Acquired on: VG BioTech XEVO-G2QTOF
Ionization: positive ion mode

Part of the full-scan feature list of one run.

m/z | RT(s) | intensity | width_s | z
333.150 | 243 | 2.5e2 | 8 | -
688.261 | 243 | 2.3e2 | 5 | -
572.270 | 243 | 2.2e2 | 5 | -
501.152 | 243 | 1.8e2 | 6 | -
179.110 | 243 | 1.4e2 | 6 | -
321.103 | 243 | 1.4e2 | 5 | -
195.065 | 243 | 6.8e2 | 11 | -
173.133 | 243 | 6.7e2 | 7 | -
167.071 | 243 | 6.1e2 | 13 | -
133.101 | 243 | 4.1e2 | 10 | -
147.117 | 243 | 3.5e2 | 10 | -
583.234 | 243 | 2.2e2 | 11 | -
223.134 | 243 | 1.8e2 | 8 | -
182.985 | 243 | 1.6e2 | 15 | -
485.248 | 243 | 1.5e2 | 9 | -
561.134 | 243 | 1.3e2 | 6 | -
467.238 | 244 | 4.2e2 | 8 | -
340.108 | 244 | 3.2e2 | 12 | -
469.264 | 244 | 2.3e2 | 5 | -
549.217 | 244 | 1.4e2 | 7 | -
165.127 | 244 | 1.2e2 | 9 | -
372.208 | 246 | 7.2e2 | 5 | -
253.144 | 246 | 6.2e2 | 8 | -
325.110 | 246 | 3.4e2 | 10 | -
735.315 | 246 | 1.5e2 | 8 | -
211.139 | 246 | 1.2e2 | 9 | -
237.190 | 247 | 2.6e2 | 10 | -
622.273 | 247 | 2.5e2 | 13 | -
551.248 | 247 | 2.2e2 | 5 | -
583.198 | 247 | 1.2e2 | 12 | -
485.259 | 248 | 2.9e2 | 9 | -
445.171 | 248 | 2.8e2 | 5 | -
665.218 | 248 | 2.4e2 | 21 | -
201.165 | 248 | 2.2e2 | 6 | -
137.059 | 248 | 2.0e2 | 13 | -
223.131 | 248 | 1.4e2 | 9 | -
139.077 | 249 | 3.6e2 | 8 | -
590.292 | 249 | 2.8e2 | 12 | -
235.167 | 249 | 2.2e2 | 11 | -
119.085 | 249 | 1.5e2 | 18 | -
171.990 | 249 | 1.3e2 | 13 | -
159.114 | 251 | 1.5e2 | 11 | -
344.149 | 253 | 2.7e2 | 12 | -
473.205 | 253 | 2.6e2 | 6 | -
309.113 | 253 | 2.5e2 | 10 | -
455.184 | 253 | 1.6e2 | 9 | -
407.141 | 253 | 1.4e2 | 14 | -
251.186 | 253 | 1.3e2 | 9 | -
423.285 | 255 | 6.9e2 | 14 | -
207.137 | 255 | 6.7e2 | 14 | -
591.279 | 255 | 5.8e2 | 11 | -
449.234 | 255 | 4.7e2 | 11 | 1
435.156 | 255 | 3.2e2 | 7 | -
405.281 | 255 | 3.1e2 | 15 | -
111.080 | 255 | 2.5e2 | 7 | -
425.304 | 255 | 1.7e2 | 18 | -
135.115 | 255 | 1.5e2 | 25 | -
665.207 | 256 | 6.5e2 | 7 | -
609.304 | 256 | 5.5e2 | 7 | -
133.103 | 256 | 3.7e2 | 5 | -
783.409 | 256 | 3.4e2 | 7 | -
135.118 | 256 | 2.1e2 | 11 | -
195.139 | 256 | 1.4e2 | 12 | -
193.159 | 258 | 4.5e2 | 15 | -
387.204 | 258 | 2.6e2 | 9 | -
163.035 | 258 | 1.3e2 | 10 | -
435.251 | 259 | 5.6e2 | 5 | -
236.144 | 259 | 5.0e2 | 8 | -
621.347 | 259 | 4.8e2 | 12 | -
283.206 | 259 | 3.1e2 | 4 | -
758.272 | 259 | 1.8e2 | 9 | -
564.322 | 259 | 1.6e2 | 8 | -
249.182 | 259 | 1.3e2 | 9 | -
453.270 | 261 | 4.2e2 | 11 | -
201.161 | 261 | 3.7e2 | 8 | -
301.178 | 261 | 3.1e2 | 13 | -
453.257 | 261 | 3.0e2 | 11 | -
283.176 | 261 | 2.4e2 | 6 | -
622.258 | 261 | 2.4e2 | 11 | -
251.201 | 261 | 2.3e2 | 5 | -
207.066 | 261 | 2.1e2 | 9 | -
469.244 | 261 | 3.6e2 | 10 | -
183.064 | 261 | 2.5e2 | 15 | -
321.093 | 261 | 1.8e2 | 7 | -
224.166 | 261 | 1.7e2 | 35 | -
213.183 | 262 | 7.4e2 | 6 | -
405.131 | 262 | 6.3e2 | 5 | -
487.273 | 262 | 6.2e2 | 6 | -
469.260 | 262 | 5.6e2 | 7 | -
464.215 | 262 | 3.5e2 | 5 | -
137.098 | 262 | 3.2e2 | 7 | -
303.226 | 262 | 3.0e2 | 5 | -
287.204 | 262 | 2.8e2 | 7 | -
533.202 | 262 | 2.7e2 | 7 | -
640.291 | 262 | 2.4e2 | 9 | -
449.123 | 262 | 2.2e2 | 5 | -
625.303 | 262 | 1.9e2 | 9 | -
451.247 | 262 | 1.7e2 | 11 | -
411.322 | 262 | 1.5e2 | 10 | -
330.133 | 262 | 1.5e2 | 6 | -
406.289 | 262 | 1.4e2 | 6 | -
475.214 | 263 | 7.4e2 | 7 | 1
314.141 | 263 | 5.8e2 | 8 | -
473.211 | 263 | 4.4e2 | 4 | -
825.430 | 263 | 4.0e2 | 3 | -
195.171 | 263 | 1.9e2 | 7 | -
239.182 | 264 | 7.5e2 | 9 | -
195.065 | 264 | 6.0e2 | 16 | -
267.173 | 264 | 4.3e2 | 15 | -
145.100 | 264 | 3.0e2 | 7 | -
323.255 | 264 | 2.2e2 | 8 | -
237.185 | 264 | 2.1e2 | 30 | -
121.100 | 264 | 1.4e2 | 9 | -
151.074 | 266 | 5.7e2 | 10 | -
549.231 | 266 | 3.5e2 | 7 | -
251.130 | 266 | 3.0e2 | 11 | -
130.966 | 266 | 2.9e2 | 9 | -
457.290 | 266 | 2.9e2 | 22 | -
625.154 | 266 | 2.8e2 | 9 | -
413.175 | 266 | 2.5e2 | 10 | -
375.238 | 266 | 2.5e2 | 6 | -
169.975 | 266 | 2.2e2 | 9 | -
149.132 | 266 | 2.1e2 | 16 | -
109.029 | 266 | 1.9e2 | 6 | -
393.186 | 266 | 1.4e2 | 8 | -
677.233 | 266 | 1.3e2 | 9 | -
151.110 | 267 | 4.5e2 | 8 | -
753.321 | 267 | 4.2e2 | 9 | -
473.289 | 267 | 3.2e2 | 7 | -
611.318 | 267 | 2.9e2 | 13 | -
595.158 | 267 | 2.7e2 | 8 | -
340.116 | 267 | 2.7e2 | 13 | -
492.201 | 267 | 2.6e2 | 8 | -
787.215 | 267 | 2.5e2 | 6 | -
211.165 | 267 | 2.0e2 | 7 | -
441.282 | 267 | 2.0e2 | 7 | -
451.257 | 267 | 1.9e2 | 6 | -
195.137 | 267 | 1.8e2 | 7 | -
135.080 | 267 | 1.2e2 | 6 | -
473.206 | 268 | 4.7e2 | 5 | -
963.272 | 268 | 4.2e2 | 7 | 1
173.132 | 268 | 3.8e2 | 7 | -
439.282 | 268 | 3.6e2 | 10 | -
165.091 | 268 | 2.0e2 | 7 | -
225.148 | 269 | 5.7e2 | 11 | -
421.275 | 269 | 5.2e2 | 4 | -
622.266 | 269 | 4.4e2 | 13 | -
485.255 | 269 | 3.7e2 | 12 | -
1169.380 | 269 | 3.4e2 | 5 | -
594.294 | 269 | 3.0e2 | 3 | -
201.163 | 269 | 2.8e2 | 28 | -
584.222 | 269 | 5.0e2 | 7 | -
365.141 | 269 | 4.5e2 | 6 | -
137.096 | 269 | 3.3e2 | 3 | -
381.132 | 269 | 2.7e2 | 12 | -
689.358 | 269 | 2.4e2 | 5 | -
181.121 | 269 | 2.2e2 | 23 | -
141.091 | 269 | 2.1e2 | 17 | -
433.232 | 269 | 1.9e2 | 23 | -
455.189 | 269 | 1.6e2 | 9 | -
303.234 | 270 | 5.4e2 | 13 | -
130.968 | 270 | 2.5e2 | 8 | -
186.957 | 270 | 1.3e2 | 13 | -
135.116 | 271 | 7.2e2 | 7 | -
558.282 | 271 | 2.5e2 | 13 | -
487.266 | 272 | 3.7e2 | 9 | -
165.126 | 272 | 2.4e2 | 13 | -
810.338 | 274 | 6.9e2 | 10 | -
401.155 | 274 | 4.7e2 | 9 | -
565.211 | 274 | 2.3e2 | 16 | -
613.241 | 274 | 1.4e2 | 10 | -
283.172 | 277 | 5.9e2 | 13 | -
424.191 | 277 | 3.9e2 | 6 | -
295.639 | 277 | 3.5e2 | 8 | -
122.027 | 277 | 2.0e2 | 10 | -
467.248 | 279 | 3.1e2 | 13 | -
423.251 | 279 | 1.7e2 | 8 | -
435.252 | 282 | 6.4e2 | 8 | -
185.081 | 282 | 4.7e2 | 13 | -
143.070 | 282 | 3.1e2 | 14 | -
643.270 | 282 | 1.6e2 | 12 | -
149.132 | 283 | 3.5e2 | 19 | -
139.076 | 283 | 3.1e2 | 18 | -
251.200 | 283 | 2.9e2 | 10 | -
319.226 | 283 | 1.4e2 | 17 | -
421.274 | 285 | 6.4e2 | 8 | -
783.377 | 285 | 6.0e2 | 11 | -
459.273 | 285 | 3.6e2 | 11 | -
231.050 | 285 | 3.4e2 | 31 | -
369.124 | 285 | 2.6e2 | 8 | -
601.230 | 286 | 7.4e2 | 8 | -
723.357 | 286 | 5.1e2 | 9 | -
187.096 | 286 | 5.1e2 | 9 | -
173.131 | 286 | 4.2e2 | 22 | -
145.047 | 286 | 2.7e2 | 8 | -
107.086 | 286 | 2.5e2 | 22 | -
622.261 | 286 | 2.0e2 | 15 | -
451.233 | 286 | 1.6e2 | 9 | -
151.074 | 287 | 4.3e2 | 12 | -
151.113 | 287 | 4.1e2 | 9 | -
453.253 | 287 | 3.9e2 | 9 | -
604.259 | 287 | 3.8e2 | 9 | -
622.373 | 287 | 3.6e2 | 9 | -
253.199 | 287 | 3.5e2 | 9 | -
123.118 | 287 | 3.4e2 | 11 | -
723.342 | 287 | 3.1e2 | 13 | -
882.321 | 287 | 2.8e2 | 13 | -
389.283 | 287 | 2.3e2 | 13 | -
217.158 | 287 | 2.1e2 | 9 | -
141.090 | 287 | 2.1e2 | 21 | -
325.113 | 290 | 4.8e2 | 18 | -
725.314 | 290 | 4.5e2 | 8 | -
721.333 | 290 | 3.9e2 | 30 | -
247.169 | 290 | 3.6e2 | 10 | -
125.095 | 290 | 3.1e2 | 21 | -
255.207 | 290 | 2.1e2 | 9 | -
611.322 | 291 | 5.2e2 | 9 | -
585.330 | 291 | 2.8e2 | 16 | -
481.206 | 293 | 3.4e2 | 4 | -
207.067 | 293 | 1.7e2 | 17 | -
130.966 | 293 | 1.6e2 | 11 | -
469.260 | 294 | 5.9e2 | 15 | -
585.243 | 294 | 5.3e2 | 8 | -
605.357 | 294 | 3.5e2 | 15 | -
641.261 | 294 | 1.9e2 | 11 | -
267.206 | 294 | 1.7e2 | 12 | -
444.327 | 294 | 1.6e2 | 13 | -
827.444 | 295 | 7.1e2 | 8 | -
426.313 | 295 | 6.5e2 | 13 | -
317.210 | 295 | 6.2e2 | 10 | -
547.200 | 295 | 6.1e2 | 9 | -
269.189 | 295 | 5.8e2 | 19 | -
225.149 | 295 | 5.4e2 | 11 | -
623.372 | 295 | 3.8e2 | 5 | -
585.346 | 295 | 3.8e2 | 13 | -
451.247 | 295 | 2.0e2 | 13 | -
550.234 | 295 | 1.9e2 | 15 | -
251.194 | 295 | 1.8e2 | 11 | -
305.250 | 295 | 1.4e2 | 13 | -
1194.547 | 298 | 7.2e2 | 5 | -
299.237 | 298 | 6.3e2 | 12 | -
635.294 | 298 | 3.9e2 | 8 | -
299.193 | 298 | 3.0e2 | 22 | -
531.205 | 298 | 2.7e2 | 15 | -
167.070 | 298 | 1.7e2 | 9 | -
145.051 | 298 | 1.7e2 | 27 | -
127.039 | 299 | 6.5e2 | 23 | -
781.366 | 299 | 4.5e2 | 11 | -
123.079 | 299 | 3.4e2 | 30 | -
299.230 | 299 | 2.6e2 | 19 | -
109.028 | 299 | 2.5e2 | 14 | -
433.239 | 299 | 2.1e2 | 28 | -
299.164 | 299 | 1.9e2 | 18 | -
533.285 | 299 | 1.9e2 | 14 | -
691.375 | 299 | 1.6e2 | 8 | -
622.280 | 299 | 1.6e2 | 14 | -
735.327 | 300 | 6.8e2 | 9 | -
455.274 | 300 | 5.2e2 | 19 | -
122.027 | 300 | 4.6e2 | 9 | -
737.352 | 300 | 3.3e2 | 15 | -
281.230 | 300 | 1.5e2 | 23 | -
583.215 | 302 | 5.8e2 | 19 | -
610.279 | 302 | 2.4e2 | 11 | -
413.179 | 302 | 2.1e2 | 14 | -
567.337 | 302 | 1.5e2 | 18 | -
690.365 | 302 | 1.3e2 | 12 | -
249.149 | 305 | 5.2e2 | 7 | -
253.193 | 305 | 4.1e2 | 9 | -
551.277 | 305 | 2.4e2 | 14 | -
171.099 | 305 | 2.0e2 | 14 | -
483.298 | 305 | 1.7e2 | 18 | -
303.234 | 306 | 7.4e2 | 15 | -
575.284 | 306 | 7.2e2 | 9 | -
707.379 | 306 | 4.3e2 | 4 | -
531.195 | 306 | 2.5e2 | 7 | -
130.967 | 306 | 2.3e2 | 4 | -
195.060 | 306 | 2.1e2 | 8 | -
267.211 | 307 | 3.4e2 | 20 | -
381.143 | 307 | 3.4e2 | 11 | -
325.110 | 307 | 2.3e2 | 15 | -
247.167 | 307 | 2.2e2 | 16 | -
707.355 | 308 | 5.3e2 | 9 | -
601.241 | 308 | 5.2e2 | 9 | -
844.317 | 308 | 4.3e2 | 13 | -
844.291 | 308 | 3.7e2 | 5 | 1
689.348 | 308 | 3.5e2 | 4 | -
224.166 | 308 | 1.5e2 | 11 | -
501.322 | 309 | 5.1e2 | 5 | -
830.287 | 309 | 3.7e2 | 14 | -
219.174 | 309 | 3.0e2 | 22 | -
110.020 | 309 | 1.9e2 | 10 | -
485.260 | 309 | 1.7e2 | 13 | -
339.108 | 310 | 6.9e2 | 10 | -
576.291 | 310 | 5.4e2 | 7 | -
569.288 | 310 | 2.0e2 | 18 | -
147.113 | 310 | 1.3e2 | 6 | -
567.213 | 312 | 6.1e2 | 23 | -
149.131 | 312 | 4.1e2 | 7 | -
251.198 | 312 | 3.8e2 | 13 | -
690.332 | 312 | 1.4e2 | 11 | -
531.209 | 313 | 5.7e2 | 11 | -
321.240 | 313 | 5.4e2 | 7 | -
573.282 | 313 | 4.7e2 | 5 | -
830.305 | 313 | 4.3e2 | 18 | -
269.226 | 313 | 3.5e2 | 9 | -
643.261 | 313 | 2.8e2 | 9 | -
327.231 | 313 | 2.3e2 | 10 | -
437.276 | 313 | 1.7e2 | 13 | -
345.246 | 313 | 1.3e2 | 8 | -
708.347 | 313 | 1.2e2 | 14 | -
111.020 | 314 | 3.8e2 | 28 | -
158.962 | 314 | 2.3e2 | 8 | -
625.274 | 314 | 1.8e2 | 13 | -
287.233 | 316 | 6.1e2 | 13 | 1
319.223 | 316 | 4.6e2 | 25 | -
159.117 | 316 | 4.1e2 | 13 | -
848.311 | 316 | 3.9e2 | 9 | -
143.106 | 316 | 2.2e2 | 11 | -
415.227 | 317 | 6.1e2 | 9 | -
433.231 | 317 | 5.6e2 | 10 | -
483.227 | 317 | 4.1e2 | 13 | -
753.313 | 317 | 2.3e2 | 19 | -
95.084 | 317 | 2.0e2 | 15 | -
255.177 | 317 | 1.3e2 | 6 | -
151.077 | 319 | 6.3e2 | 19 | -
1088.489 | 319 | 5.9e2 | 5 | -
1067.445 | 319 | 4.6e2 | 13 | 1
286.223 | 319 | 2.7e2 | 20 | -
533.274 | 319 | 2.6e2 | 14 | -
141.088 | 319 | 2.4e2 | 11 | -
1070.479 | 319 | 2.0e2 | 16 | -
161.132 | 319 | 2.0e2 | 30 | -
317.208 | 319 | 1.8e2 | 11 | -
227.178 | 319 | 1.4e2 | 10 | -
285.186 | 321 | 6.6e2 | 14 | -
201.159 | 321 | 3.2e2 | 10 | -
187.147 | 321 | 2.2e2 | 12 | -
121.101 | 321 | 2.1e2 | 25 | -
483.312 | 322 | 7.2e2 | 12 | -
314.137 | 322 | 6.9e2 | 12 | -
457.293 | 322 | 6.2e2 | 11 | -
1105.518 | 322 | 5.3e2 | 16 | -
221.194 | 322 | 3.7e2 | 6 | -
552.228 | 322 | 2.3e2 | 10 | -
618.273 | 322 | 2.2e2 | 16 | -
299.202 | 322 | 2.0e2 | 10 | -
145.103 | 322 | 1.4e2 | 12 | -
1023.531 | 324 | 6.2e2 | 12 | -
1049.479 | 324 | 4.8e2 | 8 | -
1169.458 | 324 | 3.9e2 | 14 | -
1147.405 | 324 | 3.7e2 | 8 | -
426.302 | 324 | 3.5e2 | 9 | -
325.116 | 324 | 3.3e2 | 16 | -
109.065 | 324 | 2.2e2 | 16 | -
235.169 | 324 | 2.0e2 | 13 | -
143.071 | 324 | 2.0e2 | 16 | -
454.275 | 324 | 2.0e2 | 12 | -
123.116 | 324 | 1.6e2 | 29 | -
1041.539 | 325 | 6.8e2 | 9 | 1
1089.518 | 325 | 5.1e2 | 8 | -
1161.978 | 325 | 5.0e2 | 12 | -
1049.447 | 325 | 4.9e2 | 9 | -
107.085 | 325 | 4.8e2 | 15 | -
1072.502 | 325 | 4.3e2 | 17 | -
409.168 | 325 | 3.4e2 | 12 | -
1463.105 | 325 | 2.3e2 | 9 | -
379.122 | 325 | 1.8e2 | 13 | -
1194.466 | 325 | 1.8e2 | 17 | -
1192.949 | 328 | 5.5e2 | 12 | -
459.303 | 328 | 5.0e2 | 9 | -
151.074 | 328 | 5.0e2 | 22 | -
1453.087 | 328 | 4.3e2 | 9 | -
1461.592 | 328 | 4.0e2 | 12 | 1
1053.495 | 328 | 3.1e2 | 13 | -
288.239 | 328 | 2.7e2 | 12 | -
618.252 | 328 | 2.7e2 | 20 | -
503.322 | 328 | 1.5e2 | 13 | -
1154.477 | 328 | 1.5e2 | 8 | -
576.289 | 330 | 6.5e2 | 19 | -
145.100 | 330 | 3.7e2 | 34 | -
1493.061 | 330 | 3.5e2 | 9 | 1
1153.976 | 330 | 3.0e2 | 9 | -
95.086 | 330 | 2.6e2 | 17 | -
1087.447 | 330 | 2.4e2 | 15 | -
407.206 | 330 | 1.9e2 | 12 | -
1206.434 | 330 | 1.4e2 | 12 | -
125.059 | 331 | 3.1e2 | 22 | -
317.212 | 331 | 2.8e2 | 10 | -
306.256 | 331 | 1.9e2 | 10 | -
159.117 | 333 | 4.5e2 | 14 | -
469.243 | 333 | 4.3e2 | 10 | -
628.280 | 333 | 2.2e2 | 8 | -
421.279 | 336 | 4.6e2 | 17 | -
639.191 | 336 | 3.3e2 | 9 | -
625.259 | 337 | 7.0e2 | 13 | -
571.319 | 337 | 4.0e2 | 16 | -
723.362 | 337 | 3.0e2 | 25 | -
606.269 | 337 | 1.9e2 | 9 | -
167.068 | 337 | 1.4e2 | 7 | -
553.295 | 338 | 2.8e2 | 12 | -
